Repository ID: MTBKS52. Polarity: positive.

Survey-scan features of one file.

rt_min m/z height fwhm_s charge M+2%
5.18 588.331 2.3e1 3 - -
5.18 336.188 1.9e1 4 - -
5.19 655.175 1.8e1 5 - -
5.21 477.287 2.5e1 3 - -
5.22 128.953 4.7e1 80 - -
5.23 357.132 3.4e1 3 - -
5.23 327.124 1.1e1 2 - -
5.23 801.248 2.2e1 3 - -
5.23 123.044 1.3e1 4 - -
5.24 100.509 1.1e1 3 - -
5.29 1532.302 2.2e1 3 - -
5.29 546.047 2.1e1 4 - -
5.29 523.247 1.3e1 4 - -
5.30 757.192 3.6e1 4 - -
5.30 1009.225 3.2e1 3 - -
5.30 469.037 1.9e1 5 - -
5.30 794.335 1.3e1 4 - -
5.30 541.118 1.3e1 3 - -
5.31 988.279 4.2e1 3 - -
5.31 525.127 3.6e1 2 - -
5.34 111.984 1.8e1 6 - -
5.34 154.991 1.2e1 5 - -
5.35 508.128 1.3e1 6 - -
5.36 195.140 4.9e1 3 - -
5.36 133.104 1.4e1 2 - -
5.36 115.964 1.3e1 6 - -
5.40 114.970 1.2e1 4 - -
5.43 112.015 2.0e1 25 - -
5.44 684.192 1.7e1 4 - -
5.44 171.996 1.1e1 3 - -
5.46 186.957 3.0e1 6 - -
5.49 115.965 1.5e1 7 - -
5.50 175.148 3.1e1 4 - -
5.50 441.208 1.9e1 5 - -
5.50 111.987 1.3e1 4 - -
5.51 830.210 1.4e1 5 - -
5.51 110.017 1.3e1 16 - -
5.52 331.080 6.2e1 3 - -
5.53 771.220 4.7e1 3 - -
5.53 746.204 4.5e1 4 - -
5.53 714.211 3.3e1 3 - -
5.53 963.274 2.9e1 3 1 -
5.54 671.194 2.5e1 3 - -
5.54 285.168 2.2e1 3 - -
5.54 491.116 2.1e1 2 - -
5.56 801.217 6.1e1 3 - -
5.57 835.250 4.1e1 5 - -
5.58 595.291 4.8e1 4 - -
5.60 141.960 3.4e1 9 - -
5.60 115.963 1.8e1 4 - -
5.60 110.017 1.4e1 5 - -
5.61 186.959 3.5e1 17 - -
5.62 171.992 1.4e1 3 - -
5.62 112.960 1.1e1 4 - -
5.65 114.973 1.3e1 5 - -
5.66 563.272 2.0e1 3 - -
5.68 771.232 4.0e1 5 - -
5.69 154.994 1.3e1 7 - -
5.70 741.201 2.9e1 5 - -
5.70 739.187 2.8e1 3 - -
5.72 169.974 1.4e1 5 - -
5.74 229.146 1.9e1 3 - -
5.75 114.972 1.2e1 6 - -
5.76 111.983 2.3e1 6 - -
5.77 100.508 1.3e1 12 - -
5.78 128.951 5.7e1 13 - -
5.78 112.956 1.9e1 6 - -
5.78 169.982 1.4e1 6 - -
5.79 412.041 1.4e1 4 - -
5.80 595.299 2.1e1 3 - -
5.80 667.223 1.4e1 3 - -
5.80 636.279 1.3e1 3 - -
5.80 145.928 1.2e1 5 - -
5.81 171.995 1.9e1 5 - -
5.83 115.964 2.0e1 6 - -
5.86 115.970 1.2e1 6 - -
5.87 113.964 6.1e1 168 - -
5.87 141.960 4.2e1 22 - -
5.88 1480.725 1.3e1 4 - -
5.89 121.028 2.3e1 3 - -
5.89 158.004 1.2e1 9 - -
5.90 237.956 3.9e1 3 - -
5.90 139.040 3.6e1 4 - -
5.92 169.979 1.5e1 6 - -
5.93 186.960 2.5e1 6 - -
5.94 689.197 2.0e1 4 - -
5.96 1477.839 1.5e1 4 - -
6.02 186.961 3.8e1 4 - -
6.05 631.158 2.5e1 3 - -
6.05 111.985 2.9e1 7 - -
6.06 776.213 1.8e1 4 - -
6.06 599.119 1.1e1 3 - -
6.07 115.963 1.5e1 6 - -
6.08 141.958 2.9e1 3 - -
6.08 112.959 1.7e1 9 - -
6.09 100.506 1.3e1 7 - -
6.11 671.203 2.2e1 3 - -
6.12 629.124 2.6e1 2 - -
6.14 711.191 1.1e1 4 - -
6.16 114.968 1.3e1 3 - -
6.18 171.994 1.1e1 4 - -
6.19 141.962 3.8e1 11 - -
6.19 115.966 1.4e1 18 - -
6.20 186.958 3.8e1 22 - -
6.22 557.163 5.1e1 4 - -
6.22 823.342 3.3e1 3 - -
6.22 154.992 1.2e1 4 - -
6.25 115.074 2.5e1 3 - -
6.26 113.966 5.1e1 3 - -
6.26 158.004 1.3e1 4 - -
6.27 111.983 2.1e1 12 - -
6.27 171.993 1.1e1 10 - -
6.29 689.202 4.1e1 3 - -
6.29 159.966 1.3e1 16 - -
6.32 179.146 3.7e1 4 - -
6.33 683.356 3.0e1 3 - -
6.33 413.143 2.3e1 2 - -
6.34 301.256 4.5e1 4 - -
6.34 156.993 1.1e1 5 - -
6.35 154.992 1.2e1 2 - -
6.36 669.189 5.6e1 3 - -
6.38 447.223 4.5e1 3 - -
6.40 832.150 2.3e1 3 - -
6.41 547.291 5.0e1 3 - -
6.41 825.297 3.7e1 3 - -
6.41 556.159 3.3e1 3 - -
6.41 760.223 2.4e1 2 - -
6.44 156.970 1.1e1 8 - -
6.44 158.001 1.2e1 6 - -
6.45 186.958 3.6e1 3 - -
6.48 729.197 3.6e1 3 - -
6.49 139.988 1.5e1 6 - -
6.51 154.996 1.4e1 6 - -
6.53 112.962 1.2e1 4 - -
6.54 111.984 2.2e1 14 - -
6.54 115.964 1.3e1 4 - -
6.55 100.508 1.7e1 5 - -
6.55 779.239 1.3e1 3 - -
6.56 145.930 1.1e1 3 - -
6.58 241.890 1.1e1 6 - -
6.60 186.958 3.6e1 17 - -
6.62 567.312 3.5e1 3 - -
6.62 769.358 2.8e1 4 - -
6.62 111.986 2.0e1 3 - -
6.63 549.303 6.2e1 3 - -
6.63 154.990 1.8e1 2 - -
6.64 301.253 2.3e1 4 - -
6.65 169.974 1.5e1 4 - -
6.65 158.006 1.5e1 2 - -
6.65 171.993 1.2e1 3 - -
6.66 241.884 1.2e1 4 - -
6.67 112.961 1.3e1 3 - -
6.70 169.982 1.6e1 5 - -
6.71 171.997 1.1e1 4 - -
6.72 115.965 2.0e1 18 - -
6.75 139.990 1.3e1 6 - -
6.77 141.961 3.5e1 7 - -
6.79 171.993 1.4e1 8 - -
6.79 112.963 1.4e1 4 - -
6.80 285.172 1.9e1 4 - -
6.81 112.957 1.8e1 10 - -
6.81 241.882 1.2e1 3 - -
6.82 112.017 2.3e1 4 - -
6.86 128.952 6.0e1 97 - -
6.86 111.984 2.6e1 7 - -
6.86 114.970 1.5e1 14 - -
6.86 169.977 1.4e1 11 - -
6.89 186.956 3.6e1 12 - -
6.90 128.954 4.9e1 9 - -
6.92 159.965 1.5e1 7 - -
6.93 145.933 1.5e1 10 - -
6.94 241.895 1.1e1 7 - -
6.99 139.985 1.5e1 5 - -
7.00 186.959 4.1e1 12 - -
7.00 563.286 1.1e1 3 - -
7.02 557.167 1.9e1 4 - -
7.02 115.961 1.5e1 6 - -
7.02 112.516 1.1e1 4 - -
7.03 497.146 4.7e1 3 - -
7.03 114.969 1.5e1 5 - -
7.06 154.993 1.6e1 5 - -
7.09 186.956 3.7e1 9 - -
7.09 330.075 1.5e1 4 - -
7.09 156.971 1.3e1 5 - -
7.09 143.957 1.1e1 4 - -
7.09 169.978 1.5e1 11 - -
7.10 112.962 1.6e1 8 - -
7.10 159.967 1.1e1 3 - -
7.11 549.139 2.5e1 4 - -
7.12 529.168 1.7e1 2 - -
7.12 154.992 1.5e1 2 - -
7.15 387.146 2.2e1 3 - -
7.15 115.964 1.3e1 5 - -
7.16 714.375 4.0e1 3 - -
7.16 365.140 4.0e1 5 - -
7.16 177.127 2.7e1 3 - -
7.16 133.101 2.4e1 4 - -
7.16 708.373 1.4e1 3 - -
7.17 149.133 6.2e1 3 - -
7.17 374.291 5.7e1 4 - -
7.17 257.189 3.9e1 3 - -
7.17 307.088 3.5e1 5 - -
7.17 163.040 1.8e1 3 - -
7.17 167.143 1.4e1 3 - -
7.17 692.364 1.2e1 3 - -
7.17 295.218 1.2e1 3 - -
7.18 385.152 3.7e1 5 - -
7.20 156.969 1.4e1 6 - -
7.20 186.958 4.1e1 5 - -
7.21 603.293 1.9e1 3 - -
7.21 297.225 1.6e1 3 - -
7.21 498.143 1.5e1 2 - -
7.21 675.231 1.4e1 3 - -
7.22 141.959 4.6e1 32 - -
7.22 315.226 1.1e1 3 - -
7.23 110.018 2.6e1 48 - -
7.23 115.965 1.8e1 6 - -
7.26 425.179 4.8e1 4 - -
7.30 528.164 3.3e1 4 - -
7.31 154.992 1.9e1 7 - -
7.31 169.980 2.4e1 4 - -
7.32 112.017 3.5e1 11 - -
7.34 186.957 4.1e1 4 - -
7.34 112.959 1.4e1 11 - -
7.35 111.985 2.7e1 14 - -
7.35 114.969 1.4e1 6 - -
7.37 141.961 3.9e1 31 - -
7.37 112.014 2.9e1 5 - -
7.37 226.182 2.0e1 3 - -
7.39 115.965 1.8e1 8 - -
7.40 159.963 1.4e1 5 - -
7.41 401.179 4.4e1 4 - -
7.41 127.046 1.3e1 2 - -
7.44 100.511 1.9e1 11 - -
7.44 139.988 1.9e1 14 - -
7.46 111.986 1.8e1 4 - -
7.49 171.994 1.8e1 8 - -
7.52 147.118 5.8e1 4 1 -
7.52 169.978 1.5e1 6 - -
7.53 324.086 1.6e1 3 - -
7.53 123.120 1.2e1 3 - -
7.53 283.065 2.7e1 3 - -
7.53 115.966 1.5e1 7 - -
7.54 100.508 1.5e1 5 - -
7.55 145.932 1.5e1 9 - -
7.59 736.382 2.0e1 3 - -
7.59 259.206 1.9e1 3 - -
7.59 716.402 6.1e1 4 - -
7.59 376.303 5.3e1 4 - -
7.59 507.366 5.1e1 3 - -
7.59 159.118 3.5e1 4 - -
7.60 177.128 3.4e1 4 - -
7.60 362.288 3.3e1 5 - -
7.60 481.314 2.5e1 3 - -
7.60 521.305 1.3e1 3 - -
7.61 167.146 2.0e1 4 - -
7.61 301.248 1.5e1 4 - -
7.62 159.963 1.4e1 3 - -
7.62 612.294 1.3e1 5 - -
7.63 111.517 1.1e1 4 - -
7.64 165.126 2.6e1 4 - -
7.64 111.521 1.1e1 10 - -
7.64 323.076 1.1e1 5 - -
7.64 130.970 5.5e1 7 - -
7.64 139.988 1.6e1 4 - -
7.68 280.097 3.0e1 3 - -
7.69 273.080 4.4e1 4 - -
7.69 467.268 3.1e1 4 - -
7.69 536.158 2.0e1 2 - -
7.69 137.101 1.2e1 3 - -
7.69 115.068 1.2e1 3 - -
7.69 139.992 1.1e1 5 - -
7.70 137.133 6.2e1 4 - -
7.70 749.303 6.1e1 3 - -
7.70 487.237 5.6e1 3 - -
7.70 133.102 4.8e1 4 - -
7.70 135.117 4.7e1 4 - -
7.70 740.352 3.1e1 3 - -
7.70 504.209 2.8e1 4 - -
7.70 310.090 2.3e1 4 - -
7.70 215.163 2.3e1 4 - -
7.70 227.128 1.9e1 2 - -
7.70 109.101 1.5e1 4 - -
7.70 119.085 6.0e1 4 - -
7.70 452.220 4.8e1 3 - -
7.70 121.101 3.9e1 4 - -
7.70 105.068 3.3e1 4 - -
7.70 449.263 1.6e1 5 - -
7.71 751.303 1.4e1 4 - -
7.72 140.994 1.1e1 4 - -
7.73 115.963 1.6e1 6 - -
7.74 566.298 1.5e1 4 - -
7.78 111.983 2.5e1 11 - -
7.78 143.959 1.3e1 5 - -
7.79 130.967 5.8e1 56 - -
7.80 154.990 1.5e1 5 - -
7.81 145.932 1.2e1 9 - -
7.81 186.957 4.3e1 6 - -
7.81 115.967 2.5e1 9 - -
7.81 467.279 1.7e1 7 - -
7.81 171.997 1.5e1 2 - -
7.83 111.521 1.1e1 3 - -
7.85 112.961 1.3e1 10 - -
7.86 241.885 1.5e1 7 - -
7.91 186.959 4.4e1 9 1 -
7.92 112.018 3.3e1 10 - -
7.92 682.273 2.0e1 4 - -
7.92 169.979 1.6e1 6 - -
7.93 602.349 4.4e1 4 - -
7.94 505.277 3.5e1 3 - -
7.95 568.324 5.6e1 4 1 -
7.95 283.243 4.8e1 5 - -
7.95 679.279 1.8e1 5 - -
7.95 623.278 1.1e1 5 - -
7.96 547.297 2.6e1 4 - -
7.97 112.013 3.2e1 3 - -
7.97 299.234 3.2e1 3 - -
7.97 529.271 1.2e1 3 - -
8.02 111.986 1.8e1 5 - -
8.04 159.966 1.4e1 11 - -
8.05 112.961 1.5e1 9 - -
8.08 111.981 2.6e1 3 - -
8.08 467.277 1.8e1 7 - -
8.10 236.943 1.5e1 9 - -
8.10 117.960 1.1e1 6 - -
8.12 112.014 3.8e1 5 - -
8.13 145.932 1.3e1 6 - -
8.14 186.959 4.2e1 20 - -
8.14 111.520 1.5e1 11 - -
8.15 149.021 1.5e1 5 - -
8.16 115.965 2.5e1 16 - -
8.19 112.963 1.1e1 5 - -
8.19 171.995 1.5e1 8 - -
8.22 139.987 1.9e1 5 - -
8.26 111.985 2.4e1 10 - -
8.26 111.518 1.6e1 4 - -
8.27 303.882 1.1e1 5 - -
8.28 241.891 1.6e1 5 - -
8.30 143.963 1.3e1 6 - -
8.31 130.966 5.9e1 8 - -
8.31 100.508 1.9e1 17 - -
8.32 467.281 1.5e1 6 - -
8.35 114.966 1.3e1 6 - -
8.38 186.956 3.8e1 5 - -
8.38 181.124 1.4e1 2 - -
8.39 145.930 1.4e1 10 - -
8.39 158.157 1.3e1 3 - -
8.40 139.988 1.9e1 8 - -
8.40 169.979 1.7e1 7 - -
8.41 353.233 1.7e1 3 - -
8.43 184.981 1.1e1 3 - -
8.45 143.960 1.4e1 15 - -
8.45 156.976 1.4e1 6 - -
8.45 605.300 1.3e1 3 - -
8.46 186.961 3.9e1 9 - -
8.47 100.508 1.4e1 7 - -
8.48 110.018 2.3e1 51 - -
8.52 265.104 3.8e1 3 - -
8.54 241.886 1.5e1 6 - -
8.55 128.952 5.5e1 104 - -
8.57 139.989 2.3e1 11 - -
8.58 110.018 3.0e1 10 - -
8.60 186.961 4.7e1 9 - -
8.60 485.251 1.4e1 3 - -
8.60 112.958 1.2e1 5 - -
8.63 141.961 4.4e1 65 - -
8.64 115.966 1.9e1 17 - -
8.68 130.967 5.3e1 55 - -
8.68 241.881 1.9e1 7 - -
8.68 112.957 1.4e1 11 - -
8.69 159.968 1.2e1 4 - -
8.70 154.989 2.3e1 10 - -
8.71 169.982 1.8e1 5 - -
8.71 139.989 1.7e1 11 - -
8.73 169.977 1.6e1 8 - -
8.74 113.015 1.4e1 3 - -
8.76 449.269 1.3e1 16 - -
8.78 149.952 1.1e1 6 - -
8.79 145.932 1.2e1 7 - -
8.80 184.984 1.2e1 6 - -
8.80 171.999 1.1e1 4 - -
8.81 111.984 2.4e1 12 - -
8.82 141.958 3.9e1 6 - -
8.84 143.963 2.0e1 7 - -
8.85 241.891 1.4e1 8 - -
8.85 111.522 1.4e1 2 - -
8.87 169.978 1.8e1 9 - -
8.89 275.196 3.8e1 4 - -
8.89 333.206 1.7e1 4 - -
8.90 113.014 1.1e1 6 - -
8.90 158.004 1.1e1 5 - -
8.90 111.519 1.5e1 7 - -
8.92 467.279 2.2e1 9 - -
8.92 143.964 1.8e1 6 - -
8.92 288.294 1.3e1 3 - -
8.94 115.966 1.9e1 11 - -
8.95 139.020 1.1e1 3 - -
8.96 111.987 2.3e1 6 - -
8.96 337.274 1.3e1 5 - -
8.96 236.941 1.2e1 4 - -
